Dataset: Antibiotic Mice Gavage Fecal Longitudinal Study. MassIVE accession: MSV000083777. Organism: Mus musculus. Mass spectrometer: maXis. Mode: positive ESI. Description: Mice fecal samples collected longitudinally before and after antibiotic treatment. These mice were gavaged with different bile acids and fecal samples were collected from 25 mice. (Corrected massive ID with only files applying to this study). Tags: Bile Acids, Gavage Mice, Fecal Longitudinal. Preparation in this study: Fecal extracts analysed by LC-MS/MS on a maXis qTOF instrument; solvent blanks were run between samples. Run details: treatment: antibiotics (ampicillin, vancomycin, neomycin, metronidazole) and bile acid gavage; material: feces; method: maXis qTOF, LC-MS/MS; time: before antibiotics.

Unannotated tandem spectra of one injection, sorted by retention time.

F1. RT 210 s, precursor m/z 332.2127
> 50 %	105.068, 120.079, 123.045, 136.076, 157.099, 159.079, 159.116, 175.074, 249.163, 252.149, 270.161, 298.148, 313.176
10–50 %	149.060, 174.067, 209.132, 235.145, 267.174

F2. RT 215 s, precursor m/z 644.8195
> 50 %	126.054, 204.086
10–50 %	84.047, 168.063, 186.069, 186.125, 201.124, 214.117, 417.193, 642.322, 642.378
≤ 10 %	138.059, 185.127, 213.129, 263.137, 325.192, 441.261, 529.298

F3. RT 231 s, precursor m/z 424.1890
> 50 %	180.101
10–50 %	124.076, 181.104
≤ 10 %	120.083, 303.166

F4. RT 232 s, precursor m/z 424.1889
> 50 %	180.102
10–50 %	120.082, 181.104
≤ 10 %	99.081, 110.071, 116.068, 121.089, 124.074, 138.091, 140.070, 158.107, 175.085, 185.124, 189.102, 230.084, 240.157, 303.161, 364.080

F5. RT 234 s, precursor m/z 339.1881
> 50 %	136.075, 164.070
10–50 %	165.069
≤ 10 %	81.072, 91.055, 105.070, 121.059, 125.076, 131.086, 138.091, 140.072, 148.041, 165.102, 179.071, 181.094, 182.080, 220.108, 224.149

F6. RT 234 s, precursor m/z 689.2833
> 50 %	343.164, 344.171, 689.280
10–50 %	345.177, 466.231, 468.247, 469.254, 470.258, 564.204, 565.303, 591.316, 592.318
≤ 10 %	213.126, 303.165, 440.220, 467.240, 566.305, 589.293

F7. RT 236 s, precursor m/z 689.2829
> 50 %	343.163, 344.170, 689.284
10–50 %	345.175, 440.218, 466.229, 468.242, 469.255, 564.202, 565.303, 566.301, 591.319
≤ 10 %	213.119, 470.254, 565.198, 589.301, 592.317, 593.326

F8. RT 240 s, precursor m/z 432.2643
> 50 %	136.075
10–50 %	86.095, 129.104, 130.085, 147.113, 187.110, 215.101, 216.106, 249.160, 251.102, 260.193, 279.096, 280.096, 328.188, 378.164
≤ 10 %	137.079, 199.183, 373.277

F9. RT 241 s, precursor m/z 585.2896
> 50 %	166.050
10–50 %	138.054, 167.055, 295.168, 585.295
≤ 10 %	116.072, 120.082, 148.037, 164.068, 180.107, 182.082, 197.130, 213.122, 216.136, 233.126, 241.063, 277.150, 558.024

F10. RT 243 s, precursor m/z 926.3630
> 50 %	462.267, 480.274, 498.285
10–50 %	463.268, 481.278, 499.291
≤ 10 %	337.253, 460.251, 464.271, 478.260, 482.280, 500.299, 596.249

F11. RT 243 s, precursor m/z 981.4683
> 50 %	651.359
10–50 %	229.153, 369.182, 482.264, 489.308, 500.275, 518.289, 567.321, 568.323, 597.330, 598.326, 615.341, 633.350, 634.356, 652.361
≤ 10 %	405.198, 536.291, 653.361

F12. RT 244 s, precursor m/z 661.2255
> 50 %	295.095
10–50 %	267.102, 296.099, 313.107

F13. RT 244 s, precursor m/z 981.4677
> 50 %	597.325, 651.359
10–50 %	229.152, 369.178, 405.198, 482.267, 489.306, 500.273, 518.285, 567.314, 568.319, 598.331, 615.337, 633.348, 634.346, 652.362, 653.372
≤ 10 %	480.281

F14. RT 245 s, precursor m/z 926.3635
> 50 %	462.265, 480.275, 498.286
10–50 %	337.251, 463.268, 464.257, 481.280, 499.286, 500.280
≤ 10 %	229.154, 301.119, 338.252, 478.260, 482.270, 516.307, 597.329, 651.349, 652.372

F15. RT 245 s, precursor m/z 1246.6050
> 50 %	651.358
10–50 %	633.347, 652.359, 653.365
≤ 10 %	536.294, 567.312, 615.339, 634.359

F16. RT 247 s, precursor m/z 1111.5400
> 50 %	498.287
10–50 %	462.266, 463.272, 480.277, 481.278, 499.286, 516.299, 517.306, 520.275, 616.353, 651.344, 652.368
≤ 10 %	333.163, 418.170, 435.147, 498.192, 514.255, 890.171

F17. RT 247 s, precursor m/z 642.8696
> 50 %	212.101, 295.138, 408.224
10–50 %	184.106, 187.144, 195.075, 199.107, 215.136, 313.146, 314.154, 381.207, 390.214, 409.212, 426.231, 536.236, 589.297, 599.383, 642.862

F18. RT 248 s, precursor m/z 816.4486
> 50 %	229.154
10–50 %	197.126, 230.154, 293.111, 294.112, 296.198, 392.178, 425.274, 462.262, 489.233, 588.294
≤ 10 %	169.137, 180.100, 407.228, 426.272, 480.277, 589.304, 816.452

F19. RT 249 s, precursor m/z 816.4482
> 50 %	229.153, 425.275
10–50 %	197.129, 293.109, 337.252, 354.174, 392.176, 426.278, 462.260, 480.273, 481.264, 489.224, 588.290, 589.307
≤ 10 %	169.133, 463.271, 516.306, 560.308

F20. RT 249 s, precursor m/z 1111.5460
> 50 %	462.264, 480.274, 498.288
10–50 %	463.266, 481.273, 499.296, 515.294, 516.295, 1031.615
≤ 10 %	478.254, 482.270, 499.236, 500.284, 514.280, 517.308, 596.241, 1032.600, 1111.535

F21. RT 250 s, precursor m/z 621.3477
> 50 %	540.003
10–50 %	220.133, 237.159, 252.121, 311.175, 339.172, 393.969, 413.974, 415.971, 455.984, 475.995, 477.990, 558.015
≤ 10 %	234.112, 329.184, 331.955, 357.176, 541.009

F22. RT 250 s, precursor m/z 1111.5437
> 50 %	498.286
10–50 %	462.264, 463.268, 480.274, 481.282, 499.296, 500.294, 516.295, 517.306
≤ 10 %	464.270, 482.271, 496.274, 498.238, 597.259, 651.366, 1031.608, 1032.610, 1111.540

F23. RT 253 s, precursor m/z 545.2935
> 50 %	130.052, 178.081, 263.140, 291.173, 319.161, 543.271
10–50 %	120.082, 136.072, 143.089, 164.037, 182.080, 215.141, 229.151, 292.182, 303.166, 305.178, 320.162, 463.272

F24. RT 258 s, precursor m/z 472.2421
> 50 %	180.100
10–50 %	181.103, 347.157
≤ 10 %	124.076, 168.064, 303.169, 345.175

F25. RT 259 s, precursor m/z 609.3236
> 50 %	359.156
10–50 %	204.084, 206.109, 277.190, 317.167, 343.165, 345.162, 358.145, 360.161, 424.259, 465.227, 466.185, 466.231, 467.230, 468.241, 482.223, 591.314
≤ 10 %	116.069

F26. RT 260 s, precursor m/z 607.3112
> 50 %	206.116, 277.189, 359.159
10–50 %	204.088, 207.121, 220.128, 263.138, 358.150, 360.161, 424.257, 425.257, 441.236, 442.269, 464.215, 465.225, 466.230, 482.232
≤ 10 %	166.083

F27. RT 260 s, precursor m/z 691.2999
> 50 %	180.101, 399.120
10–50 %	181.104, 275.136, 301.151, 400.122, 470.263, 471.265
≤ 10 %	110.071, 157.134, 183.146, 259.206, 263.132, 302.158, 303.171, 305.180, 345.184, 401.146

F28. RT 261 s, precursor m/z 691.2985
> 50 %	180.100, 399.121, 470.263
10–50 %	181.105, 211.146, 263.140, 275.133, 301.151, 303.168, 400.121, 401.122, 471.257
≤ 10 %	137.058, 227.173, 233.164, 238.151, 343.164, 369.204

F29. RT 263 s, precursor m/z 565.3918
> 50 %	565.393
10–50 %	116.072, 158.089
≤ 10 %	107.049, 110.101, 120.083, 121.085, 145.029, 156.076, 159.076, 163.111, 167.069, 173.133, 175.119, 192.104, 229.151, 274.111, 563.346

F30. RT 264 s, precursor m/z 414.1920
> 50 %	151.075
10–50 %	152.077, 191.105
≤ 10 %	91.054, 95.084, 109.100, 120.085, 123.079, 123.116, 126.022, 133.027, 135.035, 147.081, 151.110, 175.072, 201.086, 205.128, 271.167

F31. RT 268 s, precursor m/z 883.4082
> 50 %	617.247
10–50 %	267.170, 323.089, 439.184, 589.247, 618.251
≤ 10 %	137.058, 201.055, 250.141, 315.130, 316.134, 324.095, 422.162, 440.186, 493.194, 590.258, 619.251, 883.396

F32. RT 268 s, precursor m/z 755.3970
> 50 %	353.245, 371.255
10–50 %	335.234, 354.246, 372.257, 389.264
≤ 10 %	147.114, 213.166, 245.155, 253.085, 263.142, 271.170, 313.107, 336.240, 343.264, 355.246, 378.154, 390.272

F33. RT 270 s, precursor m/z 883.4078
> 50 %	617.247
10–50 %	323.089, 439.184, 493.195, 589.247, 615.232, 618.249
≤ 10 %	137.055, 267.166, 268.171, 311.177, 315.138, 324.091, 422.155, 440.172, 590.260, 591.258, 619.243

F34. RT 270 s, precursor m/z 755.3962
> 50 %	353.243, 371.253
10–50 %	180.106, 253.084, 335.237, 354.251, 372.255, 389.266
≤ 10 %	185.094, 197.129, 229.150, 271.159, 273.177, 277.212, 341.235, 343.262, 390.265, 391.285

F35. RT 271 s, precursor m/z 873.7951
> 50 %	204.086
10–50 %	168.062, 185.162, 205.089, 213.158, 214.160, 276.168, 326.247, 439.327, 552.408, 591.321, 667.425, 851.433, 852.433
≤ 10 %	303.174, 418.276, 447.223, 498.279

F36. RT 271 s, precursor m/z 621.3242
> 50 %	373.173, 466.229, 540.002
10–50 %	299.135, 331.953, 374.179, 393.971, 413.973, 421.229, 455.984, 464.215, 465.223, 467.237, 475.993, 477.986, 499.269, 558.011, 591.318

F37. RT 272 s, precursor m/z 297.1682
> 50 %	124.075, 285.157
10–50 %	110.060, 125.081, 126.090, 136.075, 164.069, 180.099, 211.123, 212.128, 225.134, 226.145, 269.125, 270.129, 271.141, 283.141, 284.144, 286.161

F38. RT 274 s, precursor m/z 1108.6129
> 50 %	591.314, 593.326
10–50 %	592.314, 594.336
≤ 10 %	177.052, 265.151, 267.168, 595.264, 595.332, 649.265

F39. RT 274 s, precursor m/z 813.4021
> 50 %	237.159
10–50 %	220.131, 238.160, 429.205, 577.239, 648.325, 813.401
≤ 10 %	219.143, 221.133, 263.138, 267.167, 279.131, 455.217, 466.219, 549.252, 591.324, 649.330, 666.343

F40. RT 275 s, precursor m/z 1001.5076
> 50 %	591.314, 593.329
10–50 %	592.316, 594.332
≤ 10 %	204.088, 303.174, 343.163, 374.236, 462.268, 464.289, 466.214, 468.233, 489.285, 498.283, 592.255, 595.323, 613.292, 642.712

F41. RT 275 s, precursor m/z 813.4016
> 50 %	237.156
10–50 %	220.133, 238.157, 263.145, 355.255, 429.192, 577.251, 648.313, 813.404
≤ 10 %	116.066, 177.056, 300.158, 311.091, 339.087, 373.268, 385.174, 578.254, 811.413

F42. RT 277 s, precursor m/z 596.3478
> 50 %	344.169, 345.174
10–50 %	343.163, 346.177, 468.246, 469.251, 470.260, 471.265, 593.328
≤ 10 %	594.333, 596.346

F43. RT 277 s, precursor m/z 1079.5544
> 50 %	591.313, 593.330
10–50 %	592.317, 594.335, 595.342
≤ 10 %	303.166, 374.273, 471.215, 590.307, 593.241, 596.334

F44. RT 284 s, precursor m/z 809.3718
> 50 %	237.157, 425.169, 573.225
10–50 %	177.055, 201.121, 211.133, 213.117, 220.132, 238.161, 263.139, 337.069, 355.260, 373.274, 408.150, 426.165, 547.239, 574.230, 809.370

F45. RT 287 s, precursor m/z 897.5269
> 50 %	355.262, 373.273
10–50 %	296.232, 304.187, 356.263, 371.259, 374.274, 389.270, 391.276, 407.269
≤ 10 %	159.093, 177.130, 263.175, 319.129, 355.101, 456.266, 457.240, 513.283

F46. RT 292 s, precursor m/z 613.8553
> 50 %	180.102, 316.111
10–50 %	177.052, 181.102, 217.082, 232.139, 245.075, 303.170, 305.181, 317.113, 345.219, 359.195, 387.184, 429.191, 571.388
≤ 10 %	213.154, 228.131, 263.141

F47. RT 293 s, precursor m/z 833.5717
> 50 %	353.245, 371.255, 373.270, 389.265
10–50 %	195.135, 335.236, 354.254, 355.258, 372.259, 374.264, 390.270, 407.275
≤ 10 %	123.079, 387.251, 391.278, 425.281, 427.212, 429.282

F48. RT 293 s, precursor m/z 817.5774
> 50 %	355.259, 373.270
10–50 %	356.261, 371.256, 374.275
≤ 10 %	177.051, 207.135, 259.167, 279.234, 337.249, 353.245, 357.264, 375.273, 389.260, 391.277, 393.268, 447.271

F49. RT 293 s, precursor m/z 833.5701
> 50 %	353.246, 371.254, 373.270, 389.266
10–50 %	297.241, 354.247, 355.257, 356.262, 372.262, 374.280, 375.272, 390.270, 391.280, 393.273, 407.272
≤ 10 %	180.095, 343.259, 425.297

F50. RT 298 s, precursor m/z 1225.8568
> 50 %	373.270, 391.281
10–50 %	355.260, 374.274, 392.284, 409.291, 817.577, 818.580
≤ 10 %	356.264, 375.277, 410.293, 819.583

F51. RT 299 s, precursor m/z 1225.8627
> 50 %	817.577, 818.580
10–50 %	373.270, 391.280, 409.291, 819.583
≤ 10 %	355.260, 374.273, 392.284

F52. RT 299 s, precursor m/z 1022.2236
> 50 %	373.271, 391.281, 817.579
10–50 %	355.261, 374.275, 392.285, 409.292, 818.584, 819.585
≤ 10 %	356.263, 375.276, 410.295

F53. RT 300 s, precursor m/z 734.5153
> 50 %	132.101, 326.230
10–50 %	149.130, 177.126, 262.215, 308.219, 327.235
≤ 10 %	86.096, 128.108, 133.101, 135.118, 167.146, 195.134, 280.226, 309.219, 310.226, 326.184, 327.200

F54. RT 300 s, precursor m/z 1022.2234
> 50 %	373.270, 391.280, 817.575
10–50 %	355.259, 374.275, 392.283, 409.291, 818.578
≤ 10 %	356.262, 375.276, 410.296, 819.584

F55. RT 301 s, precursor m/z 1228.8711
> 50 %	373.271
10–50 %	355.260, 374.274, 391.281, 392.285, 409.292, 817.578, 818.581
≤ 10 %	356.264, 375.278, 410.295, 819.583

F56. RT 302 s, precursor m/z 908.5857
> 50 %	464.279
10–50 %	465.283, 466.274, 482.288, 500.300
≤ 10 %	483.298, 501.306

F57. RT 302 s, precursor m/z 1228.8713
> 50 %	373.270
10–50 %	355.259, 374.273, 391.280, 392.283, 409.290, 817.578, 818.581
≤ 10 %	356.263, 375.275, 410.295, 819.583

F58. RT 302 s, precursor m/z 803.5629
> 50 %	341.244, 359.255
10–50 %	342.250, 355.261, 360.258, 373.271
≤ 10 %	323.231, 343.256, 356.266, 377.268

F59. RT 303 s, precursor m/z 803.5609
> 50 %	341.244
10–50 %	342.247, 355.259, 359.255, 360.256, 373.270
≤ 10 %	323.228, 337.243, 343.249, 356.264, 374.274, 375.274, 377.266

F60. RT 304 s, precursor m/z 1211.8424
> 50 %	359.254, 373.269, 377.266
10–50 %	341.242, 342.248, 355.258, 360.259, 374.274, 378.272, 391.283, 395.267, 803.567, 804.574
≤ 10 %	204.135, 283.122, 311.207, 394.218, 396.239
